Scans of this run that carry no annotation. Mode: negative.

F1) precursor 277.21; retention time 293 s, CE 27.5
strong (>30%): 205.11 233.09
medium (5-30%): 206.19 221.08 234.20

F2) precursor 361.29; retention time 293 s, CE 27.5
strong (>30%): 299.22 343.17
medium (5-30%): 300.24 317.24 318.27 344.28
weak (<5%): 325.18

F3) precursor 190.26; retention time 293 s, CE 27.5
strong (>30%): 190.25

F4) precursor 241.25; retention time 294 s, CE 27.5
strong (>30%): 128.96 223.13
medium (5-30%): 110.95 195.05
weak (<5%): 83.06 197.09 221.11 224.15

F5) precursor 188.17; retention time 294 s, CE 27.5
strong (>30%): 188.43
weak (<5%): 108.87 167.83 169.21

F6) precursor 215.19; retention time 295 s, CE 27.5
strong (>30%): 169.14 197.09
medium (5-30%): 179.14 195.10 198.13
weak (<5%): 171.10

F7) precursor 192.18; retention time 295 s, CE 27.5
strong (>30%): 192.21
weak (<5%): 171.20

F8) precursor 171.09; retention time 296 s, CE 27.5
strong (>30%): 171.04
weak (<5%): 127.07 153.11

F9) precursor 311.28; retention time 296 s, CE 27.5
strong (>30%): 293.24
medium (5-30%): 139.12 171.15 193.10 211.13 267.18 294.22

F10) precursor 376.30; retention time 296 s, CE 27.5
strong (>30%): 314.32 343.21 358.35 359.28
medium (5-30%): 301.24 313.46 331.13 344.23 357.05 360.15

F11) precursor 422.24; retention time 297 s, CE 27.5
strong (>30%): 123.93 255.99 316.14
medium (5-30%): 203.05 232.05 314.27 317.27 377.26 390.11
weak (<5%): 315.51

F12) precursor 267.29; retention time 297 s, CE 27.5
strong (>30%): 157.13 179.10 222.99 249.25
medium (5-30%): 167.07 169.13 180.24 181.06 224.11 248.36

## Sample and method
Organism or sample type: Rattus norvegicus
MS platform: Thermo Q Exactive Orbitrap
Run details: method: negative mode, reversed phase C18-PFP; material: brain tissue; chromatography: Reversed phase; ACE Excel 2 C18-PFP (100 x 2.1mm, 2um)
Title: Cocaine administration and withdrawal
